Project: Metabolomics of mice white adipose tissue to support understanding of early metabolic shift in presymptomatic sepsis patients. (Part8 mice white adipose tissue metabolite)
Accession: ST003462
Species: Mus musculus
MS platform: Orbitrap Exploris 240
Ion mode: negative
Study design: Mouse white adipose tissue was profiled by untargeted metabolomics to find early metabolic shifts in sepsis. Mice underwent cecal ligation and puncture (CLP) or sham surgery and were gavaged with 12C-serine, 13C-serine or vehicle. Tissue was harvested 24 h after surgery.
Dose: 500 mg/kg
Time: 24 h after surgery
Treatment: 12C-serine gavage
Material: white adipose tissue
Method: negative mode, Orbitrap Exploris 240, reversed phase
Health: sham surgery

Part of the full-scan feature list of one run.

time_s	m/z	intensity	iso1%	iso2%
331	437.144	3.4e5	-	-
331	232.931	3.0e5	14	-
331	488.178	2.9e5	-	-
331	436.135	2.8e5	-	-
331	447.177	2.5e5	-	-
331	154.089	2.2e5	-	-
331	188.941	2.0e5	-	-
331	480.145	2.0e5	-	-
331	390.150	1.9e5	-	-
331	185.947	1.4e5	-	-
332	308.024	1.5e6	12	34
332	443.162	9.2e5	-	-
332	616.291	6.8e5	-	-
332	489.167	4.8e5	-	-
332	326.060	2.9e5	16	-
332	171.116	2.4e5	-	-
332	321.001	2.0e5	9	40
332	386.040	2.0e5	12	-
332	331.030	1.6e5	-	-
333	317.044	2.2e6	-	-
333	307.016	6.3e5	-	-
333	512.156	3.4e5	-	-
333	316.038	2.0e5	-	-
333	376.011	2.0e5	-	-
333	559.164	2.0e5	30	-
333	557.154	1.6e5	-	-
333	463.982	1.5e5	19	27
333	385.032	2.1e5	-	-
334	162.839	6.1e5	2	33
334	160.842	5.7e5	-	-
334	136.910	4.1e5	-	-
334	126.881	4.0e5	-	-
334	102.949	3.2e5	-	-
334	128.878	2.5e5	-	-
334	256.955	1.4e5	-	-
335	239.903	1.9e5	-	-
335	197.808	1.3e5	-	-
337	227.894	5.9e5	-	-
337	207.931	3.0e5	-	-
338	68.996	5.9e5	-	-
344	197.902	2.5e5	-	-
344	129.867	1.7e5	-	-
348	218.103	7.8e5	9	-
348	306.992	3.3e5	-	-
348	271.015	1.9e5	-	-
348	342.968	1.3e5	-	-
349	161.850	2.5e5	-	-
352	123.902	1.6e5	-	-
354	102.949	3.2e5	-	-
354	68.996	6.2e5	-	-
359	100.934	2.7e5	-	-
360	68.996	6.6e5	-	-
360	219.845	3.0e5	-	-
360	221.842	2.0e5	-	-
361	229.874	3.1e5	-	-
362	102.949	2.9e5	-	-
369	102.949	3.1e5	-	-
372	126.881	3.4e5	-	-
372	187.861	2.4e5	-	-
372	170.833	1.8e5	-	-
372	68.996	7.5e5	-	-
373	189.858	1.5e5	-	-
377	225.897	2.0e6	-	-
377	215.869	1.9e6	2	66
377	125.873	1.7e6	-	-
377	135.902	1.7e6	1	32
377	127.870	1.1e6	-	-
377	100.934	7.4e5	-	-
377	205.840	6.8e5	-	-
377	207.837	6.8e5	-	-
377	238.875	2.2e5	-	-
377	209.834	2.1e5	-	-
377	219.863	2.0e5	-	-
377	119.908	1.5e5	-	-
377	85.947	1.4e5	-	-
377	163.847	2.7e5	-	-
382	102.949	3.2e5	-	-
388	68.996	7.8e5	-	-
392	230.997	1.2e6	8	-
394	201.889	2.8e5	-	-
397	100.934	8.5e5	-	-
397	129.936	4.4e5	-	-
397	224.895	2.1e5	-	-
397	148.879	1.9e5	-	-
397	228.846	1.7e5	-	-
397	203.886	1.6e5	-	-
397	119.908	1.6e5	-	-
397	234.924	1.4e5	-	-
397	157.899	1.3e5	-	-
401	68.996	1.3e6	-	-
401	155.874	4.1e5	-	-
401	178.880	1.4e5	-	-
402	157.872	2.5e5	-	-
403	183.848	3.6e5	-	-
404	126.881	3.3e5	-	-
404	172.868	2.6e5	-	-
404	185.845	2.4e5	-	-
405	170.871	3.9e5	-	-
407	127.870	8.2e5	-	-
409	233.861	1.4e5	-	-
411	125.873	1.3e6	-	-
411	186.114	4.2e5	-	-
412	128.878	2.4e5	-	-
414	126.881	3.4e5	-	-
415	68.996	9.6e5	-	-
417	243.890	1.8e5	-	-
421	173.082	3.2e5	-	-
421	244.985	2.6e5	-	-
425	68.996	1.1e6	-	-
425	248.887	1.5e5	-	-
427	100.934	6.3e5	-	-
427	248.904	1.3e5	-	-
429	68.996	1.1e6	-	-
431	239.093	2.0e5	-	-
433	100.934	4.7e5	-	-
434	298.943	1.2e7	5	4
434	138.020	1.0e6	7	-
434	183.005	1.4e5	-	-
435	211.098	2.3e5	-	-
435	185.082	1.4e5	-	-
436	309.963	4.5e5	14	8
436	299.935	2.3e5	-	-
437	187.098	3.9e6	9	-
437	223.028	2.7e5	-	-
437	125.097	1.4e5	-	-
440	171.103	8.4e5	8	-
440	348.051	1.6e5	-	-
441	100.934	8.1e5	-	-
442	214.145	1.7e5	-	-
443	412.207	1.5e6	18	2
443	68.996	1.3e6	-	-
443	361.209	9.6e5	17	-
443	344.219	6.4e5	16	-
443	298.214	4.2e5	-	-
443	334.190	4.2e5	17	27
443	253.192	2.7e5	12	-
443	357.196	1.3e5	-	-
444	236.096	1.9e5	-	-
444	385.961	1.9e5	-	-
444	223.028	1.5e5	-	-
445	287.198	1.4e5	-	-
446	100.934	9.9e5	-	-
446	309.102	2.3e5	-	-
450	165.979	1.4e5	-	-
450	201.113	3.0e5	-	-
452	435.958	2.1e5	-	-
454	228.160	1.7e5	-	-
456	100.934	5.9e5	-	-
456	250.976	2.8e5	-	-
456	134.988	1.5e5	-	-
458	68.996	1.4e6	-	-
458	309.101	2.1e5	-	-
461	215.129	2.6e5	-	-
464	242.176	1.5e6	13	-
464	387.099	1.8e5	-	-
464	413.975	4.9e5	33	19
464	297.047	1.8e5	-	-
466	68.996	1.6e6	-	-
467	100.934	1.5e6	-	-
467	119.908	1.8e5	-	-
468	482.790	1.4e5	-	-
469	383.982	5.0e6	21	10
469	373.953	1.8e6	23	44
469	381.987	3.0e5	-	-
469	451.970	2.0e5	-	-
469	371.958	1.5e5	-	-
470	396.960	4.5e5	20	-
470	163.929	1.7e5	-	-
471	68.996	1.3e6	-	-
471	472.834	5.6e5	-	-
472	394.889	4.5e5	-	-
472	476.776	1.9e5	-	-
475	100.934	8.3e5	-	-
475	488.238	3.2e5	26	-
477	100.934	1.6e6	-	-
477	142.914	2.0e5	-	-
478	293.176	5.6e5	20	-
478	338.859	3.0e5	-	-
478	428.070	2.6e5	-	-
478	618.764	2.5e5	-	-
478	438.099	2.0e5	-	-
481	207.139	1.1e6	16	-
481	404.846	1.6e5	17	-
481	326.903	4.2e5	10	-
481	239.129	3.0e5	-	-
482	331.249	2.7e5	-	-
483	429.988	1.8e5	-	-
483	243.160	1.6e5	-	-
485	100.934	8.2e5	-	-
487	390.044	3.9e5	-	-
487	380.015	3.2e5	-	-
487	344.038	1.9e5	-	-
487	334.010	1.9e5	-	-
487	474.835	1.5e5	-	-
488	100.934	8.5e5	-	-
488	411.306	2.0e5	28	-
489	68.996	1.2e6	-	-
493	326.830	3.6e5	-	-
494	540.822	2.6e5	-	-
494	194.082	3.5e5	-	-
496	68.996	1.2e6	-	-
496	180.900	5.1e5	-	-
496	159.916	1.8e5	-	-
497	458.001	2.3e6	29	17
497	447.972	7.8e5	32	44
497	470.979	1.7e5	-	-
497	456.006	1.7e5	-	-
500	456.862	1.4e5	-	-
501	215.869	1.4e6	-	-
502	68.996	1.2e6	-	-
502	193.877	2.6e5	-	-
505	343.260	2.9e5	-	-
506	203.886	2.7e5	-	-
506	328.213	1.7e5	-	-
507	135.902	2.4e6	2	-
507	100.934	1.7e6	-	-
507	125.873	1.5e6	-	-
507	144.923	5.6e5	-	-
507	279.905	2.3e5	-	-
507	159.897	1.3e5	-	-
508	336.859	1.0e6	-	-
508	334.864	1.5e5	-	-
509	239.067	3.6e5	-	-
511	265.148	3.9e6	13	4
511	203.906	3.0e5	-	-
511	333.135	2.0e5	-	-
511	350.125	1.5e5	-	-
513	100.934	8.3e5	-	-
515	297.153	2.2e6	18	4
515	307.856	2.8e5	-	-
515	365.140	1.6e5	20	-
515	258.916	4.0e5	-	-
516	238.875	3.0e5	-	-
517	225.897	2.3e6	-	-
517	217.866	9.0e5	-	-
517	127.870	8.6e5	-	-
517	227.894	7.2e5	4	-
517	224.896	4.9e5	-	-
517	201.889	4.3e5	-	-
517	101.941	2.7e5	-	-
517	169.925	2.6e5	-	-
517	85.947	2.5e5	-	-
517	205.840	2.4e5	-	-
517	289.934	2.1e5	-	-
517	303.913	1.6e5	-	-
517	252.916	1.6e5	-	-
517	145.931	2.5e6	-	-
517	235.926	2.4e6	-	-
517	221.947	1.6e6	6	-
517	211.918	1.3e6	-	-
517	137.899	7.8e5	-	-
517	177.957	7.7e5	-	-
517	167.928	7.2e5	-	-
517	234.924	4.7e5	-	-
517	213.915	4.2e5	-	-
517	148.879	3.8e5	-	-
517	248.904	3.2e5	-	-
517	123.902	2.3e5	-	-
517	157.899	2.2e5	-	-
517	158.908	2.1e5	-	-
517	226.892	1.8e5	-	-
517	133.907	1.8e5	-	-
517	253.919	1.7e5	-	-
517	143.935	1.7e5	-	-
517	219.863	1.6e5	-	-
519	243.890	2.1e5	-	-
519	328.827	1.4e5	-	-
519	182.897	1.7e5	-	-
521	320.886	3.1e5	-	-
521	91.912	1.4e5	-	-
521	313.239	2.1e5	28	-
521	349.836	2.0e5	-	-
521	388.874	1.4e5	-	-
522	192.993	3.9e5	-	-
523	207.837	2.8e5	-	-
523	534.805	1.6e5	-	-
524	206.973	1.1e6	-	-
525	242.944	1.6e5	-	-
525	180.973	4.5e5	-	-
525	129.867	1.6e5	-	-
528	68.996	2.3e6	-	-
528	202.079	1.7e6	18	-
528	693.211	3.4e5	39	-
528	626.226	2.3e5	-	-
528	501.202	2.2e5	-	-
528	265.148	2.1e5	-	-
528	627.225	1.9e5	-	-
528	188.942	1.7e5	-	-
528	557.196	1.6e5	-	-
528	469.264	1.6e5	-	-
528	647.205	1.5e5	-	-
528	494.228	1.3e5	-	-
529	411.305	5.0e7	26	4
529	457.311	4.3e7	28	5
529	823.619	1.4e7	54	16
529	447.282	4.7e6	27	29
529	525.299	4.5e6	28	6
529	474.301	4.5e6	30	6
529	845.600	3.3e6	53	17
529	479.293	2.8e6	27	6
529	511.230	1.6e6	31	8
529	876.530	1.2e6	65	24
529	470.288	1.1e6	31	-
529	859.595	9.0e5	58	43
529	552.234	8.0e5	45	17
529	923.544	8.0e5	56	35
529	130.944	6.2e5	-	-
529	540.234	6.0e5	28	-
529	913.512	5.5e5	71	45
529	912.507	5.1e5	-	-
529	410.299	5.1e5	-	-
529	537.177	4.4e5	-	-
529	541.264	4.3e5	21	80
529	456.304	3.8e5	-	-
529	523.289	3.3e5	-	-
529	421.227	3.3e5	-	-
529	539.174	3.2e5	-	-
529	91.626	3.1e5	-	-
529	496.284	2.9e5	34	-
529	822.613	2.8e5	-	-
529	709.467	2.6e5	-	-
529	110.976	2.5e5	-	-
529	598.240	2.5e5	48	18
529	737.497	2.4e5	-	-
529	620.222	2.4e5	36	-
529	725.148	2.3e5	107	-
529	403.953	1.9e5	-	-
529	203.087	1.9e5	-	-
529	560.184	1.8e5	-	-
529	565.239	1.7e5	50	-
529	677.460	1.5e5	-	-
529	157.931	1.5e5	-	-
529	112.986	5.8e6	2	-
529	311.169	1.9e6	18	5
529	723.482	1.5e6	47	17
529	557.234	1.3e6	31	32
529	547.281	7.0e5	27	10
529	913.586	2.7e5	64	-
529	609.251	2.3e5	32	-
530	68.996	2.4e6	-	-
530	556.228	1.9e6	-	-
530	625.223	6.8e5	-	-
530	536.171	5.8e5	-	-
530	657.161	5.1e5	44	28
530	579.218	3.8e5	33	-
530	538.167	2.7e5	-	-
530	624.216	2.2e5	-	-
530	527.275	1.9e5	-	-
530	615.268	1.9e5	-	-
530	703.166	1.7e5	55	52
530	715.200	1.4e5	-	-
530	546.199	8.3e5	55	28
530	102.949	4.5e5	-	-
530	559.177	1.5e5	-	-
530	255.929	1.5e5	-	-
531	309.174	3.6e6	16	-
531	569.206	1.8e5	-	-
531	446.162	1.5e5	-	-
536	100.934	1.8e6	-	-
536	532.020	1.3e6	37	24
536	521.991	5.4e5	39	50
538	311.169	4.2e6	19	4
538	379.156	2.6e5	25	-
544	408.101	2.2e5	-	-
544	418.130	1.6e5	-	-
544	353.200	2.1e6	19	4
545	436.132	8.7e5	23	30
545	446.161	7.4e5	20	-
545	472.109	5.4e5	25	65
545	393.250	3.7e5	24	-
545	459.139	2.3e5	28	-
545	495.115	2.3e5	21	42
545	514.148	1.4e5	-	-
546	100.934	1.7e6	-	-
548	100.934	9.1e5	-	-
548	443.332	3.3e5	34	-
548	532.220	2.3e5	27	-
548	542.249	1.7e5	39	-
552	421.227	3.8e6	22	3
552	135.902	2.4e6	1	-
552	397.227	1.1e6	19	-
552	489.214	1.8e5	-	-
554	112.986	2.3e6	-	-
555	68.996	1.5e6	-	-
556	398.072	6.9e5	17	58
556	408.101	4.1e5	18	28
556	421.078	2.1e5	-	-
556	709.990	1.8e5	28	24
557	100.934	1.8e6	-	-
557	441.253	6.8e5	22	-
561	100.934	1.5e6	-	-
561	485.279	5.1e5	24	-
565	293.179	1.7e6	16	5
565	529.306	2.7e5	32	-
567	325.184	4.9e6	18	3
567	393.172	2.6e5	25	-
570	573.332	1.9e5	40	-
571	135.902	2.7e6	1	-
571	100.934	1.5e6	-	-
572	68.996	1.2e6	-	-
